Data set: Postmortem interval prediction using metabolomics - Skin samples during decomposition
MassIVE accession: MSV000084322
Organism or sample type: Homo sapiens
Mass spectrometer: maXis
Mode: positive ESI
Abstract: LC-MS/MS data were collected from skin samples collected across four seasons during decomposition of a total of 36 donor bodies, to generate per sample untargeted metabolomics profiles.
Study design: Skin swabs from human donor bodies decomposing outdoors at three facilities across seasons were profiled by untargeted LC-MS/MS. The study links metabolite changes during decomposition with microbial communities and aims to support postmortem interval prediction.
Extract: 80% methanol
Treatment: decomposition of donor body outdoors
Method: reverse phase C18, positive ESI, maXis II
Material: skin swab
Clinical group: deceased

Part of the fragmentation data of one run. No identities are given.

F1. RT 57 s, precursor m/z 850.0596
161.026:9 184.967:9 206.028:10 227.922:12 236.956:11 246.917:8 266.932:9 287.080:10 318.952:8 319.929:11 320.927:10 321.940:8 337.108:9 358.934:11 442.144:8 523.045:8 543.954:9 550.067:7 563.996:10 655.989:13 675.986:42 676.981:12 696.964:7 807.826:7 808.008:100 808.916:8 809.000:24 850.059:36

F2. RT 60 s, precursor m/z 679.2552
315.984:6 316.879:7 337.021:4 337.090:20 337.114:37 338.120:23 353.911:5 365.039:11 365.138:100 366.102:5 366.145:30 485.085:7 533.027:5 597.959:7 613.397:6 639.952:4

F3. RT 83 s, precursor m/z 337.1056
185.924:45 187.191:43 212.006:43 235.996:43 251.838:43 282.832:43 311.032:100

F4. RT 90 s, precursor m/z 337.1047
181.995:100

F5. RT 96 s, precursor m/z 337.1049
118.060:2 162.955:5 169.943:2 199.031:2 257.880:2 334.313:2 337.101:100

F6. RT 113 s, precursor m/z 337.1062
78.023:7 79.929:9 97.917:3 118.940:3 128.868:3 160.120:3 264.803:3 326.355:3 328.871:3 337.102:100

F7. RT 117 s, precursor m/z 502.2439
125.087:4 142.123:9 160.130:13 188.127:100 189.135:24 190.101:6 190.144:6 267.082:7 365.098:3 387.050:4

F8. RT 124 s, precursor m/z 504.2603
80.095:5 102.961:5 111.022:3 130.133:16 142.097:3 172.116:16 173.837:5 179.073:10 188.109:17 188.141:15 190.146:100 191.129:19 191.160:19 192.137:14 223.765:5 261.090:12 267.096:12 270.086:14 298.182:14 303.055:20 325.208:14 343.118:6 365.062:13 374.074:10 375.111:5 408.099:6 461.298:14 501.169:15

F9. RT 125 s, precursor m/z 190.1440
112.102:36 130.078:18 130.102:17 130.129:18 137.098:14 172.132:100

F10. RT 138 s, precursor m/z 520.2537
112.116:6 118.044:15 146.116:8 149.059:7 171.081:8 206.036:4 206.140:100 207.146:10 218.104:6 233.078:4 248.145:5 309.139:11 313.084:5 504.299:4 517.211:5

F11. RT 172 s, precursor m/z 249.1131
100.068:11 126.134:3 156.057:8 157.063:7 159.091:11 160.059:8 161.096:13 169.079:8 173.061:6 175.126:6 185.017:3 187.077:14 189.058:8 193.077:7 193.095:8 203.069:5 229.830:3 230.100:12 230.173:10 231.079:11 231.101:6 234.081:10 235.087:8 249.116:100

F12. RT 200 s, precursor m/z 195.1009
82.043:3 93.063:2 105.070:3 107.024:3 107.086:2 117.062:4 117.080:3 121.068:3 121.101:10 129.055:3 131.089:10 133.040:3 133.070:7 135.043:2 149.089:9 150.091:3 159.035:3 159.052:2 159.076:3 161.098:3 162.061:3 167.088:3 168.135:6 177.082:7 177.106:2 178.095:3 189.039:3 195.099:100

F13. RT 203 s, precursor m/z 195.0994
118.072:12 153.009:4 167.107:11 171.019:6 195.098:100

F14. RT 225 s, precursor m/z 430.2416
111.046:44 121.067:52 146.045:40 153.093:53 161.129:40 171.102:72 183.079:37 188.112:47 189.114:39 196.140:44 198.105:40 205.142:40 206.115:69 207.103:58 226.111:52 227.192:58 233.078:48 241.166:47 244.113:52 252.133:48 280.129:49 296.231:40 316.139:60 384.245:87 412.213:56 413.229:38 428.265:100 428.357:39

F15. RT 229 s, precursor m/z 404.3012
85.104:41 123.087:40 129.065:33 144.078:38 157.086:35 163.072:45 168.135:37 179.134:34 180.078:33 213.087:38 228.112:37 231.107:59 244.148:45 252.103:34 269.173:36 277.225:39 291.214:42 349.211:36 369.264:61 371.181:43 385.166:60 385.245:36 386.261:38 387.208:62 402.171:97 402.223:41 402.285:100 404.298:100

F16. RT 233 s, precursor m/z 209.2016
96.910:1 102.948:1 105.033:4 107.910:3 108.052:1 124.035:2 125.051:1 127.067:2 127.843:1 139.085:2 141.091:3 145.106:4 149.056:9 149.136:2 152.103:1 163.110:2 173.072:1 179.041:3 191.164:2 193.117:3 209.201:100

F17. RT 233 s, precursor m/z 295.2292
95.051:21 134.107:22 143.070:24 149.103:30 161.093:22 165.120:25 171.122:22 177.133:28 184.073:22 189.123:22 191.130:25 203.075:22 203.124:25 211.062:40 214.106:30 221.126:39 233.186:34 241.197:28 257.189:36 258.187:27 259.182:55 275.176:22 276.199:25 277.216:100 278.230:36 279.226:32 280.235:22 293.225:63

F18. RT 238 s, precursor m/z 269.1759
93.073:8 95.083:8 97.051:9 109.071:9 109.105:7 111.086:7 117.073:10 121.068:7 149.106:7 149.130:9 150.137:8 159.124:14 161.103:9 168.165:12 177.122:15 178.129:12 179.142:8 181.068:7 195.142:7 215.098:9 222.193:9 223.204:9 247.227:7 250.190:8 251.192:12 252.204:13 261.103:9 269.179:100

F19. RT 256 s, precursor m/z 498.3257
119.087:27 172.126:61 173.090:33 173.127:33 181.125:29 187.133:31 198.140:25 214.140:31 261.117:58 275.186:24 290.220:26 296.229:24 310.203:32 337.253:45 350.243:34 444.282:61 462.301:78 463.275:26 463.319:33 478.337:31 479.349:33 480.297:30 480.328:25 482.345:49 495.331:68 496.244:29 496.274:26 496.337:100

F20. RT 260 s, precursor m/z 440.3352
109.102:3 136.117:3 158.104:4 158.120:9 161.065:3 172.134:14 192.137:3 196.080:3 222.122:2 233.083:5 249.183:3 250.143:3 267.191:3 275.202:3 293.206:4 311.152:4 312.212:28 313.219:6 325.185:2 333.210:2 420.269:3 422.333:5 423.206:3 423.263:3 437.299:6 437.338:3 438.309:16 440.334:100

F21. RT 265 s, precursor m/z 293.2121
91.058:41 97.084:16 97.099:24 105.068:21 111.080:15 117.057:14 151.117:16 151.156:16 163.113:44 170.116:17 173.139:18 205.116:18 207.133:17 223.068:17 223.136:24 235.205:14 237.099:18 239.172:14 246.198:24 257.189:17 273.186:26 274.143:15 274.188:40 275.198:26 276.202:36 277.219:100 277.267:14 291.201:46

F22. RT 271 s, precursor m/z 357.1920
99.078:81 125.019:32 135.083:28 137.090:25 149.064:19 149.098:20 150.104:25 152.108:19 155.111:32 163.043:18 163.077:56 170.132:21 170.192:100 180.153:18 185.073:18 195.099:24 265.210:28 295.187:21 312.229:31 320.227:54 321.212:22 337.208:18 338.208:19 338.236:51 340.259:24 355.215:25 355.241:41 355.284:31

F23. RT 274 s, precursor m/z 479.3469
172.131:6 193.133:10 208.099:6 211.140:10 227.164:7 267.201:5 290.212:7 305.222:5 306.160:5 306.201:6 316.219:6 326.236:5 367.184:5 428.286:7 443.221:6 443.311:5 444.248:5 444.276:5 444.328:6 445.323:6 460.301:11 461.187:5 461.265:5 461.333:24 462.323:15 463.355:16 477.339:22 479.347:100

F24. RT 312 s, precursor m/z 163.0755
105.034:54 106.035:12 163.072:100

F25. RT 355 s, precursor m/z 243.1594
125.094:36 159.090:47 167.106:10 173.135:32 183.171:39 199.143:100 227.080:49 243.156:68

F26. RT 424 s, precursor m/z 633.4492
118.082:3 172.132:2 181.134:7 196.126:5 245.175:3 291.187:2 295.160:4 303.159:3 307.238:3 318.128:3 323.236:2 335.226:3 337.103:10 338.107:3 338.241:4 350.204:3 350.242:3 351.236:3 353.243:3 354.236:3 366.215:2 614.352:3 630.447:5 630.530:3 631.402:5 631.451:10 631.498:7 633.452:100

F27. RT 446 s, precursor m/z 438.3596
100.077:7 139.066:8 151.146:8 182.139:8 194.155:11 195.153:7 203.180:8 208.169:8 261.227:7 265.256:7 266.249:13 296.259:8 306.237:16 307.240:8 324.254:28 325.256:8 336.250:10 338.259:8 339.272:8 354.262:8 420.336:24 421.296:9 421.320:11 421.351:8 422.357:8 436.319:21 436.343:21 438.356:100

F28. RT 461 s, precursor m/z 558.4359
127.113:7 167.144:4 191.142:5 209.154:26 227.106:4 227.165:100 228.171:14 339.287:3 539.399:3

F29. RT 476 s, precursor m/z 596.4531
105.070:14 128.107:55 141.091:53 155.089:15 155.105:23 163.113:17 169.118:15 172.131:14 187.134:24 227.163:16 240.198:15 254.158:14 254.212:18 279.231:17 282.207:100 283.199:16 297.249:16 300.222:33 301.217:16 314.185:16 314.216:21 315.206:15 316.211:15 439.232:14 575.437:16 593.377:14 594.443:32 596.451:65

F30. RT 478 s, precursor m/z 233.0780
213.794:2 214.260:2 214.988:2 233.078:100

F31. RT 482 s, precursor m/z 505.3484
251.209:6 361.269:100 362.275:20 505.349:48

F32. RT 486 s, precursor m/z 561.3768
178.108:9 179.108:8 180.134:9 181.137:8 207.098:19 207.129:21 219.153:8 221.075:8 249.100:18 249.142:8 250.121:9 250.136:8 251.127:18 263.213:13 267.159:11 279.233:16 280.157:8 288.206:15 291.245:8 298.140:24 306.207:73 307.216:20 320.230:9 411.305:23 412.298:9 541.426:11 558.417:8 561.377:100

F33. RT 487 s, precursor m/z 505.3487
109.024:7 109.099:7 121.096:7 159.111:8 173.109:7 175.153:6 213.151:6 221.084:8 234.208:7 236.157:8 243.118:6 249.165:6 251.209:29 261.253:6 287.223:9 288.144:6 295.230:6 334.251:11 339.943:9 342.272:7 361.269:10 402.260:7 464.371:10 474.357:7 487.382:6 503.332:14 503.380:8 505.352:100

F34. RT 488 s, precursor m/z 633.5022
93.070:23 107.085:15 195.103:15 209.082:21 213.159:17 221.115:21 239.136:19 249.217:24 279.229:17 281.148:16 295.233:17 319.182:21 320.214:19 333.244:19 339.298:18 350.235:23 351.176:16 351.239:31 491.336:14 543.371:21 612.428:16 615.463:35 615.511:20 616.508:34 630.411:21 630.488:21 631.436:100 631.502:30

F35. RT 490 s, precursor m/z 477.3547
129.082:8 132.033:7 154.095:8 159.123:8 177.165:6 189.163:7 195.097:14 196.099:8 207.106:7 209.153:7 220.142:6 245.130:9 259.204:7 288.192:7 303.231:46 304.237:7 313.229:8 319.217:7 331.226:17 343.311:7 423.222:6 457.377:6 461.330:14 462.402:8 475.305:21 475.341:43 475.510:10 477.354:100

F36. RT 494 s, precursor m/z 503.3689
116.110:17 121.101:15 143.109:44 144.104:15 155.105:13 159.092:12 165.125:18 195.132:14 199.163:24 201.173:17 222.152:28 225.122:19 226.149:13 229.141:16 230.138:12 245.149:12 250.183:19 251.165:15 251.189:17 263.160:13 291.150:15 304.150:15 313.233:12 347.254:15 359.118:16 368.265:19 429.284:13 503.376:100

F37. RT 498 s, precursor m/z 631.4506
193.139:12 207.096:12 227.127:11 237.109:22 277.143:12 277.216:19 291.162:12 312.201:12 317.206:12 319.185:21 319.225:25 320.226:13 335.170:12 335.221:33 337.269:20 339.281:12 353.264:18 391.237:13 446.332:13 503.347:15 517.357:12 597.450:11 613.464:24 613.495:23 615.489:16 629.327:11 629.460:60 631.453:100

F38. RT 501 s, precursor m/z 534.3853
95.077:21 99.074:17 115.037:19 143.098:19 165.091:21 165.131:16 195.103:31 207.099:17 225.094:20 238.232:17 245.207:23 251.138:18 251.166:20 251.214:100 252.214:22 253.197:20 257.127:16 277.226:17 282.206:16 282.281:65 346.297:16 361.279:21 399.354:17 517.467:22 519.422:22 532.320:16 532.353:25 532.398:38

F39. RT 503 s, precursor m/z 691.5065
192.140:6 227.136:6 238.178:6 249.148:7 279.238:9 321.222:8 337.106:6 349.263:5 361.270:6 380.295:6 394.250:6 407.248:11 408.280:7 435.330:5 449.280:7 463.279:5 505.354:6 561.381:6 573.396:7 575.382:8 576.398:7 673.497:9 676.473:5 688.472:13 689.382:8 689.486:67 689.573:10 691.507:100

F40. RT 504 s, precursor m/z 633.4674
167.071:13 207.090:12 207.134:13 237.111:29 261.110:10 263.128:10 277.121:11 277.147:12 277.210:16 279.232:13 319.217:20 333.250:10 335.218:25 337.272:19 349.192:12 351.219:14 351.258:18 477.366:11 503.324:21 504.339:12 517.348:14 545.379:21 613.492:14 615.491:18 617.507:12 631.448:44 631.490:39 633.469:100

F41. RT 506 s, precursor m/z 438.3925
99.067:7 105.073:9 122.102:5 123.119:5 124.089:6 138.133:4 173.122:7 177.117:4 179.009:7 183.109:6 185.172:5 233.168:5 237.170:6 250.243:5 265.209:4 280.195:4 282.229:5 283.201:4 287.229:6 296.238:12 308.251:4 310.239:5 355.253:5 409.413:4 410.391:7 411.257:7 420.388:5 438.393:100

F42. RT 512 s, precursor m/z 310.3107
95.087:3 109.100:4 121.104:1 135.041:6 155.112:6 157.119:3 168.162:4 208.198:4 210.223:6 223.138:6 227.127:6 233.749:2 273.184:4 275.186:6 282.308:4 291.189:3 292.286:2 293.187:2 293.299:4 310.311:100

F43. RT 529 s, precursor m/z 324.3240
143.114:100 182.172:100 184.161:90 210.115:49 228.976:28 247.203:52 265.253:48 282.326:75 284.290:75 291.200:72 306.197:39 307.263:60 308.104:37 322.272:87 322.318:48

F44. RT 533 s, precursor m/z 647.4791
157.103:5 173.018:4 236.135:4 252.189:6 255.192:4 255.229:5 279.246:6 288.195:7 297.273:7 335.201:8 335.224:12 336.979:5 337.102:24 344.229:4 349.253:6 355.275:4 357.181:5 364.212:4 365.223:5 369.213:5 377.204:4 392.252:6 644.473:6 644.543:6 645.429:21 645.470:28 645.588:9 647.486:100

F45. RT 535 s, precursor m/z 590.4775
139.108:9 172.106:8 174.132:8 192.141:16 203.135:6 207.136:11 208.136:22 210.150:14 211.155:8 220.141:7 233.220:7 251.123:9 265.144:8 290.173:9 290.205:11 293.217:7 293.245:19 307.178:8 308.218:23 309.214:12 311.211:7 323.301:7 325.214:7 327.254:6 337.285:9 587.431:10 587.466:8 590.479:100

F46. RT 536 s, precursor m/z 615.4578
95.088:9 109.103:6 135.109:7 163.057:7 195.101:11 205.082:6 206.180:6 207.100:7 221.123:8 260.172:7 313.267:6 319.228:25 320.198:7 321.220:9 332.224:7 333.159:8 333.206:11 334.199:9 339.217:7 386.261:8 404.294:8 460.355:7 501.365:8 509.218:7 612.481:7 613.381:7 613.472:20 615.461:100

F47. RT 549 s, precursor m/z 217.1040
83.087:32 180.915:8 200.132:16 217.104:100

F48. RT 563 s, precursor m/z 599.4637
154.099:9 193.122:6 210.127:7 228.999:6 239.187:7 241.154:8 258.191:11 261.113:9 263.177:8 280.231:6 296.202:7 298.180:7 303.284:10 317.211:52 318.231:67 319.214:11 320.233:7 335.230:11 337.111:9 345.205:10 345.230:6 349.253:9 365.128:19 478.335:6 512.308:8 553.347:7 597.447:11 599.456:100

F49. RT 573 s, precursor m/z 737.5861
213.145:1 223.114:1 236.151:16 237.120:2 237.156:3 284.242:2 299.216:1 313.189:1 355.273:1 365.104:1 365.128:3 367.249:1 417.319:1 422.390:1 454.223:1 456.380:2 457.378:2 464.332:1 473.365:1 474.381:8 475.378:3 480.309:1 498.243:1 498.368:1 617.476:1 623.445:2 734.582:2 737.590:100

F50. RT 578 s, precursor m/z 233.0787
162.134:7 233.077:100

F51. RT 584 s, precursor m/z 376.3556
85.100:16 163.105:14 195.124:14 223.926:6 236.196:9 279.298:13 328.015:5 374.213:8 374.337:9 376.355:100

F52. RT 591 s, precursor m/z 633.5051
104.078:9 105.067:9 179.154:11 193.100:11 222.135:9 261.059:8 261.108:12 261.214:10 267.156:8 309.233:11 313.158:12 316.196:7 319.205:11 319.224:9 333.233:7 333.285:12 337.105:20 347.232:7 377.267:51 378.264:14 459.346:7 497.239:9 516.847:7 617.157:7 617.517:10 631.399:10 631.491:100 631.703:8

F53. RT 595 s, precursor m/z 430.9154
90.978:12 154.121:5 158.932:4 158.957:8 159.959:5 180.136:5 218.920:4 219.165:5 226.870:6 226.952:100 295.938:4 316.209:3 362.867:4 362.930:13 365.126:11 365.383:3 393.307:4 412.243:3 429.368:3

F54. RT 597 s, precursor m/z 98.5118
74.939:16 77.996:25 81.934:18 87.004:100 88.005:21 90.937:13 95.999:30
